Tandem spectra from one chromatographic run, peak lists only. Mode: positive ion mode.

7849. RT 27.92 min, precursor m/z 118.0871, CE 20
[118.086, 100]

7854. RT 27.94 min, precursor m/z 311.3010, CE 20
[91.055, 100]

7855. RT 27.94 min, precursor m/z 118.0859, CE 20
[118.087, 100]

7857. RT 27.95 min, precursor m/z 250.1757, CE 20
[149.023, 59]
[250.178, 100]

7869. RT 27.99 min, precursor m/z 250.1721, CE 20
[149.023, 100]

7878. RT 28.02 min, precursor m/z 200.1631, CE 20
[81.071, 100]
[119.020, 74]

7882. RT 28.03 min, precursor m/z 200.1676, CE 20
[69.071, 100]

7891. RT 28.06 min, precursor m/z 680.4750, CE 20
[607.393, 25]
[663.456, 100]
[664.460, 61]

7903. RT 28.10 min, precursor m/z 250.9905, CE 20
[250.176, 100]

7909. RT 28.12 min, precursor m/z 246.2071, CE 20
[246.207, 100]

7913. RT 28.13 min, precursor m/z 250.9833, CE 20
[250.176, 100]

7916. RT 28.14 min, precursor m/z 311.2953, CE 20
[91.055, 100]

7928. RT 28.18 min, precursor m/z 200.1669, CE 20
[67.055, 80]
[95.085, 100]

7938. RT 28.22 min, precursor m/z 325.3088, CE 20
[98.984, 100]

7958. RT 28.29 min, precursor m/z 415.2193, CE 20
[119.086, 100]

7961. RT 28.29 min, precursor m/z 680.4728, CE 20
[663.453, 100]
[664.456, 47]

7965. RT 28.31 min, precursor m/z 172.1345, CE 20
[67.054, 100]

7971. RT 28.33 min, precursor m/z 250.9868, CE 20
[223.979, 100]

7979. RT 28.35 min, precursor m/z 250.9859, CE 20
[241.987, 100]

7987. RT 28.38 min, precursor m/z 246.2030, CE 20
[246.207, 100]

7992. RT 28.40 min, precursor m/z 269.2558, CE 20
[223.978, 45]
[250.989, 100]

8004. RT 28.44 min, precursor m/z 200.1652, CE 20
[81.070, 100]

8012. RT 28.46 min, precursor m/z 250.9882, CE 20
[250.178, 100]

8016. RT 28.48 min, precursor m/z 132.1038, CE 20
[73.065, 100]

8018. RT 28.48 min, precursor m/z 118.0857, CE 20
[72.082, 100]

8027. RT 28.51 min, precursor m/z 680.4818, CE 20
[607.387, 22]
[663.454, 100]
[664.455, 43]
[665.467, 19]

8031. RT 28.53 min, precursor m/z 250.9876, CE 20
[196.966, 54]
[223.978, 100]
[241.987, 76]
[250.988, 48]

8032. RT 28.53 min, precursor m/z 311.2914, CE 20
[91.054, 100]

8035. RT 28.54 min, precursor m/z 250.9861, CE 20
[196.966, 69]
[223.977, 100]
[241.988, 94]
[250.986, 52]

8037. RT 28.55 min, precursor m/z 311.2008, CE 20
[91.055, 68]
[311.200, 100]

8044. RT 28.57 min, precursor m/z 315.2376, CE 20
[91.055, 100]
[315.234, 85]

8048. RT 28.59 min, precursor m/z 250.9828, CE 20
[196.967, 52]
[223.976, 90]
[241.987, 100]

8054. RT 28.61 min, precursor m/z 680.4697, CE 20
[607.403, 21]
[663.458, 100]
[664.455, 56]

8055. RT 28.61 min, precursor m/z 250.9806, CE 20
[196.965, 86]
[223.977, 100]
[241.987, 85]

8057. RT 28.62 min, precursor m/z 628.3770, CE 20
[628.373, 100]

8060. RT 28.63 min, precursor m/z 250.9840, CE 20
[196.966, 42]
[223.977, 100]
[241.986, 72]

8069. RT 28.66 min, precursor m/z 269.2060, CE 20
[223.976, 52]
[241.988, 52]
[250.987, 100]
[251.983, 28]

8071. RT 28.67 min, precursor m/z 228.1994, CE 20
[67.055, 58]
[83.085, 43]
[95.086, 100]
[109.102, 52]

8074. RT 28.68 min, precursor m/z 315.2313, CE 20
[91.054, 100]
[315.231, 86]

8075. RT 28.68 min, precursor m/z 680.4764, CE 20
[607.389, 21]
[663.452, 100]
[664.457, 56]

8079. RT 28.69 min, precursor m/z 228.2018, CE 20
[67.054, 60]
[81.069, 71]
[83.086, 50]
[95.086, 100]
[109.102, 57]
[175.149, 50]

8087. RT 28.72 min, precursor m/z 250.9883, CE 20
[196.966, 45]
[223.977, 100]
[241.989, 97]
[250.988, 55]

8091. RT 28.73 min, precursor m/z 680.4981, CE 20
[663.455, 100]
[664.454, 55]

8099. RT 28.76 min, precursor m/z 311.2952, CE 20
[91.055, 100]

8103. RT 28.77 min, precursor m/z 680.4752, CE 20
[607.394, 24]
[663.456, 100]
[664.459, 61]
[665.459, 19]

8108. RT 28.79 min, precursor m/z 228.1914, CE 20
[67.054, 50]
[69.070, 43]
[81.071, 40]
[95.086, 100]
[109.103, 41]

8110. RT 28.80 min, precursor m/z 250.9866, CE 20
[196.968, 58]
[223.977, 100]
[241.987, 92]
[250.989, 54]

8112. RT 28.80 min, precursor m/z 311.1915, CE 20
[91.054, 100]

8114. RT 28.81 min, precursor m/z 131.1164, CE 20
[73.065, 100]

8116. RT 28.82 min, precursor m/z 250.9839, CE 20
[196.966, 56]
[223.976, 100]
[241.988, 92]

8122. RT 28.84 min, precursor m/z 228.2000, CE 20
[67.055, 50]
[81.069, 50]
[83.086, 35]
[95.086, 100]
[109.101, 76]

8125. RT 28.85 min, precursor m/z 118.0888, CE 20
[72.082, 100]

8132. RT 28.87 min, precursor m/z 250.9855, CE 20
[223.977, 100]
[241.989, 79]
[250.986, 62]

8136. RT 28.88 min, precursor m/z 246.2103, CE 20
[246.207, 100]

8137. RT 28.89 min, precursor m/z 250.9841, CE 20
[223.976, 100]
[241.988, 93]

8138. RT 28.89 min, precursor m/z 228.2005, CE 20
[67.054, 80]
[81.071, 72]
[83.086, 59]
[95.086, 100]
[109.101, 73]

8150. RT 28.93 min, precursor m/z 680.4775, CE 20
[607.394, 19]
[663.458, 100]
[664.460, 54]

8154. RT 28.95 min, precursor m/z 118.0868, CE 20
[72.081, 100]

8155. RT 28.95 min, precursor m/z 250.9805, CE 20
[196.967, 41]
[223.977, 100]
[241.987, 71]

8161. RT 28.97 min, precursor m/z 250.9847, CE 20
[196.967, 45]
[223.978, 100]
[241.988, 81]

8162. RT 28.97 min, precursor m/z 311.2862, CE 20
[91.055, 100]

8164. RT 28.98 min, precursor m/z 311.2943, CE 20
[91.055, 100]
[295.171, 49]

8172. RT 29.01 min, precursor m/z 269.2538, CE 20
[223.977, 49]
[241.988, 55]
[250.988, 100]

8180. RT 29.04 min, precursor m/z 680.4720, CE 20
[607.390, 19]
[663.454, 100]
[664.460, 55]

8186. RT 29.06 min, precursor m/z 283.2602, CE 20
[109.102, 100]

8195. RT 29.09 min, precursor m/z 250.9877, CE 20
[196.967, 76]
[223.976, 88]
[241.987, 100]

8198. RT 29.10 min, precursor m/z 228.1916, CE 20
[67.054, 46]
[81.070, 60]
[95.086, 100]
[109.103, 57]

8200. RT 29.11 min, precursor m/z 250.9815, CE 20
[196.966, 58]
[223.977, 92]
[241.988, 100]

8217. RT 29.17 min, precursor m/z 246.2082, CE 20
[246.206, 100]

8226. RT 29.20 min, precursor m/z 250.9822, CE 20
[196.967, 46]
[223.977, 100]
[241.987, 97]

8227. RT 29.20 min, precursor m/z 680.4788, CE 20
[607.398, 21]
[663.453, 100]
[664.459, 46]

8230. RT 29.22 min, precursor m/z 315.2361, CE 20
[91.055, 100]
[315.236, 83]

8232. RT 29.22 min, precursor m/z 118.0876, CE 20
[72.081, 100]

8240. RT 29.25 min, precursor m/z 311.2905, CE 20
[91.054, 100]
[297.277, 71]

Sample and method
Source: Homo sapiens
Instrument: Bruker Impact II QqTOF
Study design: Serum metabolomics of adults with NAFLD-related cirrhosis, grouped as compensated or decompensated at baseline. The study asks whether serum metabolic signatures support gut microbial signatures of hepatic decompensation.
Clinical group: compensated NAFLD-related cirrhosis
Material: serum
Method: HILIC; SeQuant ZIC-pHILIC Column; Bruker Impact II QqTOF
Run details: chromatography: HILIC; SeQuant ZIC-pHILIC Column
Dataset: Cirrhosis-related metabolomics study
Repository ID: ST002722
